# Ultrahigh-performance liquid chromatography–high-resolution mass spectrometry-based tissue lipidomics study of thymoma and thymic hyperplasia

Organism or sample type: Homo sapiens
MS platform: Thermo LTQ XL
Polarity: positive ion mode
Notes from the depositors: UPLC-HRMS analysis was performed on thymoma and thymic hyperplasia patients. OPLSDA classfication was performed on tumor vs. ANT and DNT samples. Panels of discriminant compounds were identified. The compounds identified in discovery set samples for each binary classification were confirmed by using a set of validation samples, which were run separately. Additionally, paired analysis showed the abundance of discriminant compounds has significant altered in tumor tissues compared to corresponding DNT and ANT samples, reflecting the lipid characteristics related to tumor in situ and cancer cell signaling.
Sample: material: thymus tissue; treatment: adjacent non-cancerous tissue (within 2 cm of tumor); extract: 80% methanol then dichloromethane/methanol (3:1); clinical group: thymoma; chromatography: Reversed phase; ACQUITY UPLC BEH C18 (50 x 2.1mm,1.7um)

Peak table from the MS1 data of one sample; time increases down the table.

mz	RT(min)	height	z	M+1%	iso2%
874.572	8.79	3.2e3	-	-	-
1169.940	8.79	3.1e3	-	-	-
355.368	8.79	3.1e3	-	-	-
787.567	8.81	2.2e4	1	30	-
412.777	8.81	1.2e4	2	52	-
790.670	8.81	6.7e3	-	-	-
738.543	8.82	4.1e4	1	40	-
786.650	8.82	3.2e4	1	46	20
786.547	8.82	2.0e4	1	43	-
786.513	8.82	1.4e4	1	69	-
786.685	8.82	1.4e4	1	49	-
902.568	8.82	1.0e4	1	49	-
384.364	8.82	7.4e3	-	-	-
806.075	8.82	6.1e3	-	-	-
786.821	8.82	4.9e3	-	-	-
825.559	8.82	4.3e3	-	-	-
821.623	8.82	4.0e3	-	-	-
166.086	8.82	4.0e3	-	-	-
187.047	8.82	3.7e3	-	-	-
797.592	8.82	3.4e3	-	-	-
256.264	8.82	3.1e3	-	-	-
384.338	8.84	1.6e4	-	-	-
786.533	8.84	1.5e4	-	-	-
198.145	8.84	1.4e4	-	-	-
786.702	8.84	1.2e4	1	43	-
786.721	8.84	1.0e4	1	38	-
200.021	8.84	1.0e4	-	-	-
787.686	8.84	6.5e3	-	-	-
787.704	8.84	5.5e3	-	-	-
385.362	8.84	3.6e3	-	-	-
429.574	8.86	6.2e3	-	-	-
786.782	8.86	4.7e3	-	-	-
966.537	8.86	4.2e3	-	-	-
838.557	8.86	3.6e3	-	-	-
786.888	8.86	3.6e3	-	-	-
760.557	8.87	1.3e4	-	-	-
788.578	8.87	6.0e3	-	-	-
786.863	8.87	4.8e3	-	-	-
384.375	8.87	3.4e3	-	-	-
198.227	8.87	3.4e3	-	-	-
840.573	8.89	1.0e4	1	59	-
676.679	8.89	4.0e3	-	-	-
815.626	8.89	3.3e3	-	-	-
786.454	8.90	6.5e3	-	-	-
786.739	8.90	6.4e3	-	-	-
749.589	8.90	6.1e3	-	-	-
780.634	8.90	5.2e3	-	-	-
791.538	8.90	3.6e3	-	-	-
767.578	8.90	3.2e3	-	-	-
540.534	8.92	2.1e4	1	33	-
658.539	8.92	1.2e4	1	54	-
760.567	8.92	1.1e4	-	-	-
572.441	8.92	9.7e3	-	-	-
786.505	8.92	6.9e3	-	-	-
810.645	8.92	5.7e3	-	-	-
786.487	8.92	5.4e3	-	-	-
764.639	8.92	4.3e3	-	-	-
523.600	8.92	3.4e3	-	-	-
794.568	8.94	2.0e4	1	50	-
714.543	8.94	6.3e3	-	-	-
429.580	8.94	5.3e3	-	-	-
612.189	8.94	3.5e3	-	-	-
191.086	8.95	4.7e3	-	-	-
721.681	8.95	3.4e3	-	-	-
563.550	8.95	3.1e3	-	-	-
790.533	8.97	7.7e3	-	-	-
810.579	8.97	5.5e3	-	-	-
209.154	8.97	5.2e3	-	-	-
429.373	8.97	4.8e3	-	-	-
408.335	8.97	3.4e3	-	-	-
550.627	8.98	8.1e3	1	37	-
660.556	8.98	5.8e3	-	-	-
385.341	8.98	5.0e3	-	-	-
1047.796	8.98	3.9e3	-	-	-
287.074	9.00	3.7e3	-	-	-
781.638	9.00	3.6e3	-	-	-
627.515	9.00	3.5e3	-	-	-
884.522	9.00	3.4e3	-	-	-
789.546	9.03	4.6e3	1	65	-
794.619	9.03	4.0e3	-	-	-
200.016	9.05	3.6e3	-	-	-
384.329	9.07	7.1e3	-	-	-
259.966	9.08	5.3e3	-	-	-
810.647	9.08	3.6e3	-	-	-
758.604	9.08	3.4e3	-	-	-
274.018	9.08	3.3e3	-	-	-
296.186	9.10	3.8e3	-	-	-
338.328	9.12	6.4e3	-	-	-
796.620	9.13	2.6e4	1	41	14
429.396	9.13	1.1e4	1	31	-
733.622	9.15	2.6e4	1	42	9
429.378	9.15	4.5e3	-	-	-
823.639	9.15	4.0e3	-	-	-
429.570	9.15	3.9e3	-	-	-
429.425	9.17	4.3e3	-	-	-
611.187	9.17	3.6e3	-	-	-
178.037	9.17	3.4e3	-	-	-
429.417	9.18	9.9e3	1	28	-
822.636	9.20	1.1e4	-	-	-
139.050	9.20	4.3e3	-	-	-
